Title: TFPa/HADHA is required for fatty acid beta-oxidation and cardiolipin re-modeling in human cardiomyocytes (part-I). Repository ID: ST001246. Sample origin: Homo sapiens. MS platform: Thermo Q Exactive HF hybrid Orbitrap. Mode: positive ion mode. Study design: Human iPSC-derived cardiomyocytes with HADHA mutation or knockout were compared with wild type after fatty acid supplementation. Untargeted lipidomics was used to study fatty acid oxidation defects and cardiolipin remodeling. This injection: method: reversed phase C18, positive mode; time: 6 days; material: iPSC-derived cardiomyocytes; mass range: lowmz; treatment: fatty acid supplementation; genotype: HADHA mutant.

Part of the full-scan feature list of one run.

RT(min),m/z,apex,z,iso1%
3.05,466.4100,2.2e5,-,-
3.05,225.2092,1.8e5,-,-
3.06,188.0548,3.3e5,-,-
3.06,164.9205,2.5e5,-,-
3.06,439.3180,2.2e5,-,-
3.06,579.2927,1.8e5,1,37
3.06,342.1677,1.6e5,-,-
3.06,422.3836,2.9e5,-,-
3.06,198.1766,2.4e5,-,-
3.07,431.3128,2.8e5,-,-
3.07,378.3575,2.2e5,-,-
3.08,216.9226,4.1e5,-,-
3.08,344.3270,2.4e5,-,-
3.09,325.3210,9.7e5,1,19
3.09,589.5640,5.1e5,-,-
3.09,344.3520,2.9e5,-,-
3.09,141.8928,2.4e5,-,-
3.09,290.3026,1.7e5,-,-
3.09,301.3214,1.7e5,-,-
3.09,368.2472,1.6e5,-,-
3.09,329.3523,4.4e5,-,-
3.09,497.3768,2.5e5,-,-
3.09,196.1592,1.7e5,-,-
3.09,415.2113,1.7e5,-,-
3.10,236.1674,1.0e6,-,-
3.10,405.3185,4.2e5,-,-
3.10,682.5984,4.1e5,-,-
3.10,537.2090,3.0e5,-,-
3.10,447.3468,2.6e5,-,-
3.10,140.0681,2.5e5,-,-
3.10,539.2061,2.2e5,-,-
3.11,387.2793,6.3e5,1,30
3.11,560.3999,3.9e5,-,-
3.11,483.2627,3.3e5,-,-
3.11,463.3778,2.1e5,-,-
3.11,597.1657,2.0e5,-,-
3.11,547.2376,1.7e5,-,-
3.11,557.2674,1.7e5,-,-
3.12,489.2796,1.9e6,1,28
3.12,503.4570,8.7e5,1,31
3.12,129.1022,5.4e5,-,-
3.12,506.2699,3.5e5,-,-
3.12,265.2524,3.0e5,-,-
3.12,258.0974,2.0e5,-,-
3.12,541.2473,2.7e5,-,-
3.12,196.1445,1.6e5,-,-
3.13,156.1131,1.1e6,-,-
3.13,443.3476,8.5e5,1,29
3.13,935.5110,2.3e5,-,-
3.13,414.0107,2.1e5,-,-
3.13,213.2308,1.7e5,-,-
3.14,486.4147,5.3e5,1,43
3.14,500.4305,5.3e5,-,-
3.14,595.1680,2.2e5,-,-
3.14,472.3996,1.9e5,-,-
3.15,139.1229,3.2e5,-,-
3.15,196.1784,1.9e5,-,-
3.16,242.1205,2.6e5,-,-
3.16,170.0963,2.6e5,-,-
3.16,411.3400,1.7e5,-,-
3.18,332.2924,6.1e5,1,23
3.18,355.3681,3.8e5,1,14
3.18,142.0039,1.9e5,-,-
3.18,401.3415,2.7e5,-,-
3.19,209.0807,4.6e5,-,-
3.19,432.2378,1.9e5,-,-
3.20,449.3988,2.3e6,1,31
3.20,366.2637,2.2e6,-,-
3.20,489.3912,1.7e6,1,27
3.20,380.2793,1.3e6,1,21
3.20,492.4046,1.1e6,1,31
3.20,300.1444,5.6e5,-,-
3.20,191.0703,4.9e5,-,-
3.20,281.1649,4.6e5,-,-
3.20,517.4729,4.5e5,1,31
3.20,512.4675,4.4e5,-,-
3.20,352.2482,4.0e5,1,30
3.20,464.3733,3.8e5,1,28
3.20,515.4570,3.7e5,-,-
3.20,350.2541,3.3e5,-,-
3.20,228.1048,3.1e5,-,-
3.20,164.9205,2.6e5,-,-
3.20,528.3261,2.4e5,1,46
3.20,167.0339,2.4e5,-,-
3.20,353.2662,2.2e5,-,-
3.20,503.3706,2.1e5,-,-
3.20,338.2326,2.1e5,-,-
3.20,450.3580,1.9e5,-,-
3.21,226.9512,3.4e5,-,-
3.21,259.1473,2.5e5,-,-
3.21,164.9299,2.4e5,-,-
3.21,323.1965,2.2e5,-,-
3.21,362.3418,3.2e5,-,-
3.21,196.1802,1.8e5,-,-
3.22,187.0615,5.5e5,-,-
3.22,216.9227,4.5e5,-,-
3.23,302.1443,1.4e6,-,-
3.23,489.3126,4.3e5,-,-
3.23,435.3217,4.0e5,-,-
3.23,269.2262,3.8e5,1,21
